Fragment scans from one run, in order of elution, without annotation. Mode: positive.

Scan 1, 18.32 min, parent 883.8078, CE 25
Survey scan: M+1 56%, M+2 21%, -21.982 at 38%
+ (0-10%): 85.1015
++++ (70-100%): 883.8058

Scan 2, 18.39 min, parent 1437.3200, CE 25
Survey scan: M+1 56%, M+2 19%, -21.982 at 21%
+ (0-10%): 362.3103
++ (10-30%): 361.3068
++++ (70-100%): 729.6503 730.6534

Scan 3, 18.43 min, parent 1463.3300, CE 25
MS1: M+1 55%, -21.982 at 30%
+ (0-10%): 361.3070 388.3257
++ (10-30%): 387.3225 730.6538
+++ (30-70%): 729.6502
++++ (70-100%): 755.6655 756.6687

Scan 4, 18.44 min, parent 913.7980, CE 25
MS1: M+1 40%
+ (0-10%): 81.0698 83.0855 85.1013 95.0856 97.1014 107.0856 109.1010 120.0701 135.1163 184.0731 229.2785 261.2217 301.6774 313.7588 362.7396 504.5137 575.4973 616.6147 629.5465 631.5668 657.5738 671.5790 685.6248 827.6699 877.0759
++++ (70-100%): 913.8113

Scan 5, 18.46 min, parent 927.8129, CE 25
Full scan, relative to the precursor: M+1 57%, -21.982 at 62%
+ (0-10%): 81.0689 85.1002 95.0843 97.0998 109.1012 305.2444 591.5712 671.5708
++ (10-30%): 645.5553
++++ (70-100%): 927.8138

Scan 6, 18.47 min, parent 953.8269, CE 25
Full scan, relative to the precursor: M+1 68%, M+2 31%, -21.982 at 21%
+ (0-10%): 305.2447
++ (10-30%): 671.5725
++++ (70-100%): 953.8302

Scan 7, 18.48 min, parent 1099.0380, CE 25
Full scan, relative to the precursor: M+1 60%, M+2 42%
++++ (70-100%): 102.1279

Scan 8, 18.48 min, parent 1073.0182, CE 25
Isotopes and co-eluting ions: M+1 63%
++++ (70-100%): 102.1279

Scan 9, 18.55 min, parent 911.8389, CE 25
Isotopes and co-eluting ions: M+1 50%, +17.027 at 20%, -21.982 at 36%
+ (0-10%): 85.1016 543.4177
++++ (70-100%): 911.8365

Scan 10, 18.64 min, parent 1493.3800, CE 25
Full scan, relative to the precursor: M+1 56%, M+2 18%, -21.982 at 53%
+ (0-10%): 390.3413
++ (10-30%): 389.3378
++++ (70-100%): 757.6815 758.6844

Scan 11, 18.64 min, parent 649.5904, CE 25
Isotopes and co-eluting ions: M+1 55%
+ (0-10%): 81.0703 83.0858 97.1014 107.0856 111.1169 121.1014 123.1169 133.1009 147.1165 159.1164 163.1478 173.1320 175.1478 187.1476 189.1637 201.1630 203.1790 215.1789 243.2105 257.2261
++ (10-30%): 85.1015 95.0858 109.1012 135.1167 149.1322 161.1322 367.3356
++++ (70-100%): 649.5863

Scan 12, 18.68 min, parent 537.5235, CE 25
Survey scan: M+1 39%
+ (0-10%): 81.0702 83.0858 97.1013 109.1013 113.1324 123.1170 127.1480 141.1637 239.2365
++ (10-30%): 95.0858 99.1171
++++ (70-100%): 85.1015 537.5284

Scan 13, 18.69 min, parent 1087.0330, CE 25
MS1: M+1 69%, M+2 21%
++++ (70-100%): 88.1124

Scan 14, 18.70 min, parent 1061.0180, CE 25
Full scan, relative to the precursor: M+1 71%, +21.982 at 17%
++++ (70-100%): 88.1124

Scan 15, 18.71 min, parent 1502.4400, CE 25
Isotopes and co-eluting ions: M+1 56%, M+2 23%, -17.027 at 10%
+ (0-10%): 81.0704 95.0857 97.1011 109.1012 135.1167 147.1163 149.1324 161.1321 175.1481 189.1636 203.1790 233.2261 243.2101 259.2409 287.2727 302.2920 313.2878 381.3496
++ (10-30%): 301.2882 384.3699
+++ (30-70%): 370.3541 383.3661
++++ (70-100%): 369.3507

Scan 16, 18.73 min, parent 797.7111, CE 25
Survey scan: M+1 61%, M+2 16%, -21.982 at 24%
+ (0-10%): 184.0732 415.3525 417.3695 429.3696 523.4739 524.4719 552.5069
++++ (70-100%): 797.7126

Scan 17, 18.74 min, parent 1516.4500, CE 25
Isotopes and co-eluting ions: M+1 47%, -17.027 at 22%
+ (0-10%): 81.0702 95.0857 109.1010 135.1165 147.1164 149.1324 161.1322 175.1479 189.1634 203.1786 213.6872 215.1795 233.2256 243.2098 287.2726
++ (10-30%): 301.2882 384.3697
+++ (30-70%): 370.3543 383.3663
++++ (70-100%): 369.3507

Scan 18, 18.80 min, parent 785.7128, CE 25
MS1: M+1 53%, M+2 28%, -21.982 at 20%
+ (0-10%): 184.0728 369.3514
++ (10-30%): 417.3694
++++ (70-100%): 785.7123

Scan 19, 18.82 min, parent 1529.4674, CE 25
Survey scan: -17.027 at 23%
+ (0-10%): 95.0856 135.1167 147.1165 149.1322 161.1320 175.1477 243.2098 370.3539 381.3496
++++ (70-100%): 369.3508

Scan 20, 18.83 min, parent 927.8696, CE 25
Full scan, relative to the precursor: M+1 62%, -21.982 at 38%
+ (0-10%): 85.1015 537.5234 559.5032 649.6556
++++ (70-100%): 927.8689

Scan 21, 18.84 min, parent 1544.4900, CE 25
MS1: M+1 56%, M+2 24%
+ (0-10%): 135.1166 147.1165 149.1322 175.1476 243.2103
++ (10-30%): 161.1321
+++ (30-70%): 370.3540
++++ (70-100%): 369.3506

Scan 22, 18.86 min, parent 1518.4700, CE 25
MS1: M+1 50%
+ (0-10%): 135.1166 147.1165 149.1322 175.1478 233.2259 243.2102
++ (10-30%): 161.1321
+++ (30-70%): 370.3541
++++ (70-100%): 369.3507

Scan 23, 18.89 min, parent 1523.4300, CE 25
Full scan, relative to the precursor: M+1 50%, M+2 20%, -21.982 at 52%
+ (0-10%): 418.3734
++ (10-30%): 417.3692 759.6972 760.7006
++++ (70-100%): 785.7126 786.7157

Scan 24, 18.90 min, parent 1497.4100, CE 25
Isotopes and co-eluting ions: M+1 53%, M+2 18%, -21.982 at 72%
+ (0-10%): 369.3513 392.3568
+++ (30-70%): 391.3535
++++ (70-100%): 759.6969 760.7003

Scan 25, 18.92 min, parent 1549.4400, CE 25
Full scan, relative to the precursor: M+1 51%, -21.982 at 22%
+ (0-10%): 418.3706 812.7279
++ (10-30%): 417.3693
++++ (70-100%): 785.7128 786.7158

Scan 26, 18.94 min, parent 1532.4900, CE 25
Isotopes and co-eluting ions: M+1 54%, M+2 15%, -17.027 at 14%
+ (0-10%): 95.0856 97.1014 109.1015 111.1169 123.1163 135.1166 147.1164 149.1323 163.1474 175.1477 189.1633 203.1793 229.1943 233.2259 243.2103 257.2253 259.2421 302.2914 313.2883
++ (10-30%): 161.1322 287.2732
+++ (30-70%): 301.2881 370.3544 384.3695
++++ (70-100%): 369.3509 383.3662

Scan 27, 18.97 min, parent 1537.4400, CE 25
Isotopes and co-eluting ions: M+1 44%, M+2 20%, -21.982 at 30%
+ (0-10%): 391.3537 417.3677 431.3851 785.7098 786.7153
++ (10-30%): 759.6971 760.7019
++++ (70-100%): 799.7281 800.7314

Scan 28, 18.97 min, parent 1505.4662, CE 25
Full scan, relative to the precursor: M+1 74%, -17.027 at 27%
+ (0-10%): 81.0703 135.1165 147.1165 149.1322 161.1320 175.1477 189.1631 243.2098 287.2733 301.2872
++ (10-30%): 383.3662
++++ (70-100%): 369.3507

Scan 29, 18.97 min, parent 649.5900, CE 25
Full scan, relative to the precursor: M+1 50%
+ (0-10%): 81.0703 83.0859 107.0856 121.1011 123.1168 133.1011 145.1009 147.1164 159.1166 163.1479 173.1322 175.1478 187.1476 189.1634 201.1634 203.1792 215.1791 229.1948 243.2099 257.2258
++ (10-30%): 85.1015 95.0857 109.1012 135.1166 149.1322 161.1322 367.3353
++++ (70-100%): 649.5847

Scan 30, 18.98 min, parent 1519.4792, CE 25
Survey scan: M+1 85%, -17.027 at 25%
+ (0-10%): 95.0858 97.1016 109.1010 111.1167 123.1166 135.1163 147.1165 149.1321 161.1321 175.1477 189.1629 203.1790 243.2094 257.2251
++ (10-30%): 301.2883 370.3529 371.3624
+++ (30-70%): 383.3664
++++ (70-100%): 369.3505

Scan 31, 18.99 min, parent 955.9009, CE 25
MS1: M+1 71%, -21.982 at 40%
+ (0-10%): 85.1015 537.5243 565.5542 677.6834
++++ (70-100%): 955.8995

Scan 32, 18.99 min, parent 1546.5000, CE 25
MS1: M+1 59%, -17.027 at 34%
+ (0-10%): 81.0704 95.0857 97.1015 109.1012 123.1169 149.1322 163.1478 189.1632 203.1793 217.1946 243.2098 257.2263 259.2423 287.2717 299.2723 382.3516 1037.9175 1038.9167
++ (10-30%): 135.1163 147.1162 161.1321 175.1476 301.2868 381.3502 384.3712
+++ (30-70%): 370.3536 383.3657
++++ (70-100%): 369.3506

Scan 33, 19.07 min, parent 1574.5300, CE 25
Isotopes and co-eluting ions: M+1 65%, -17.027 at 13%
+ (0-10%): 95.0858 135.1165 147.1166 161.1324 175.1476 189.1631 233.2264 243.2096
+++ (30-70%): 370.3540
++++ (70-100%): 369.3506

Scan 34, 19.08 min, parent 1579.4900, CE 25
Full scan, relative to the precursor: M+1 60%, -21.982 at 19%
+ (0-10%): 419.3834 446.4038
++ (10-30%): 445.4006 787.7308 788.7300
++++ (70-100%): 813.7437 814.7469

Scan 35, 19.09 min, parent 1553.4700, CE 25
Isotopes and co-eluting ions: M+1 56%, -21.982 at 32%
+ (0-10%): 420.3882
++ (10-30%): 419.3850
++++ (70-100%): 787.7283 788.7316

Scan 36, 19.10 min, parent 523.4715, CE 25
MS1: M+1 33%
+ (0-10%): 80.9480 97.1015 99.1169 111.1169 121.1007 125.1320 137.1324 151.1476 183.1734 184.0730 211.2054 239.2370 239.9380 301.8529
++ (10-30%): 81.0703 83.0859 85.1015 95.0858 109.1013 123.1168
++++ (70-100%): 523.4673

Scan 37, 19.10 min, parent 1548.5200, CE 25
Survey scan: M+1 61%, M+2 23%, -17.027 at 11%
+ (0-10%): 135.1166 147.1164 149.1323 175.1477 243.2104
++ (10-30%): 161.1322
+++ (30-70%): 370.3540
++++ (70-100%): 369.3506

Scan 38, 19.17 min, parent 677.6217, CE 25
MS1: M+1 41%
+ (0-10%): 81.0703 83.0860 97.1014 99.1171 107.0858 111.1168 121.1013 123.1168 133.1013 147.1163 149.1322 159.1162 163.1477 173.1322 175.1476 189.1637 201.1638 203.1796 215.1790 243.2108 257.2262
++ (10-30%): 85.1015 95.0858 109.1012 135.1167 161.1322 367.3349
++++ (70-100%): 677.6160

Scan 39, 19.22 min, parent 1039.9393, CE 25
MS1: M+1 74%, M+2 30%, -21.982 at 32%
+ (0-10%): 95.0860 161.1317 184.0726 301.8103 417.3669 643.5367 645.5595 670.5632 671.5750 673.5879 755.6760 757.6812
++++ (70-100%): 1039.9365

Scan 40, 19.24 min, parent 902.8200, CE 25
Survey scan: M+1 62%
+ (0-10%): 81.0703 95.0858 97.1014 109.1014 265.2520
++++ (70-100%): 603.5333

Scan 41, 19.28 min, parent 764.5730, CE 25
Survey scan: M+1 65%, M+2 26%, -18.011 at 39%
+ (0-10%): 184.0725 467.4110
++++ (70-100%): 102.1279

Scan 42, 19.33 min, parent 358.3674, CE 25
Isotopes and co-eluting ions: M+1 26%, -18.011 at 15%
+ (0-10%): 82.9453 88.1124 90.9770 96.9218 107.9666 340.3552
++++ (70-100%): 358.3672

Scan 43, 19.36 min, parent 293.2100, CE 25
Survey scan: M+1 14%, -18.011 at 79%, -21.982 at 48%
+ (0-10%): 80.9483 81.0702 82.9449 95.0859 97.0646 107.0852 107.9665 109.1012 119.0848 121.1013 123.1164 125.0959 133.1007 135.0799 135.1162 145.1007 147.1165 149.0950 163.1109 177.1630 193.1573 239.1790 247.2052 257.1887
++ (10-30%): 90.9769 149.0234
+++ (30-70%): 275.2001
++++ (70-100%): 293.2094

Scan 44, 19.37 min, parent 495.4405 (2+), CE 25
+ (0-10%): 80.9480 81.0703 83.0858 85.1016 97.1013 111.1169 123.1166 137.1325 165.1635 183.1738 211.2063 216.9225 239.2356 318.7916 319.8000 327.0771 369.7984 377.8434 378.8500 395.8510 436.8909 440.2062
++ (10-30%): 95.0858 109.1013 336.8017 383.1396
+++ (30-70%): 439.2027
++++ (70-100%): 495.4400

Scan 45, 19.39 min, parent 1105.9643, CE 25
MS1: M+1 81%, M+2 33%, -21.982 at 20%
+++ (30-70%): 737.6190
++++ (70-100%): 1105.9630

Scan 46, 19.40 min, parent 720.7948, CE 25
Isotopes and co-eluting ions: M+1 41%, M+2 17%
+ (0-10%): 268.2987 310.3463 590.6586 632.7040
++ (10-30%): 286.3098 356.3878 398.4346 720.7998
+++ (30-70%): 184.0730
++++ (70-100%): 520.5806

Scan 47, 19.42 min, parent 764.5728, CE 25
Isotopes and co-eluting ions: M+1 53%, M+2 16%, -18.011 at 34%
+ (0-10%): 184.0737 467.4113
++++ (70-100%): 102.1279

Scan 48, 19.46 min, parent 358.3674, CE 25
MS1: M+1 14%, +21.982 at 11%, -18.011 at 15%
+ (0-10%): 80.9483 88.1122 90.9766 96.9215 107.9665 264.1864 340.3592
++++ (70-100%): 358.3672

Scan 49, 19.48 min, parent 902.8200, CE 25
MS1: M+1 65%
+ (0-10%): 81.0703 83.0857 95.0857 109.1012 135.1165 265.2520
++++ (70-100%): 603.5333

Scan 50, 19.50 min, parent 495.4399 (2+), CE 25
+ (0-10%): 80.9481 81.0702 83.0858 85.1014 97.1013 109.1013 111.1167 123.1167 137.1318 183.1740 211.2049 214.7203 216.9225 239.2362 319.8000 327.0781 337.8099 377.8414 378.8494 395.8503 436.8895 440.2090
++ (10-30%): 95.0857 318.7910 336.8022 383.1395
+++ (30-70%): 439.2021
++++ (70-100%): 495.4401

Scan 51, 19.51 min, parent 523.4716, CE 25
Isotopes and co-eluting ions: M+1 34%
+ (0-10%): 80.9479 83.0858 90.9768 97.1014 111.1170 123.1167 125.1321 137.1314 151.1468 183.1730 184.0721 193.1937 211.2050 221.2246 239.2366 245.8083 269.7689 505.5131 506.8927
++ (10-30%): 81.0703 85.1015 95.0857 109.1012
++++ (70-100%): 523.4667

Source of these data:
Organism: Homo sapiens
Instrument: ABI Sciex 6600 TripleTOF
Study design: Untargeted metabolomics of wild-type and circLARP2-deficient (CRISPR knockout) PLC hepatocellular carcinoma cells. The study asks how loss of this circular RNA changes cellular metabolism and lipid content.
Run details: strain: PLC/PRF/5 (PLC) hepatocellular carcinoma cell line; material: Cultured cells; genotype: circLARP2 knockout; chromatography: HILIC; ACQUITY UPLC BEH Amide (100 x 2.1mm,1.7um)
Dataset: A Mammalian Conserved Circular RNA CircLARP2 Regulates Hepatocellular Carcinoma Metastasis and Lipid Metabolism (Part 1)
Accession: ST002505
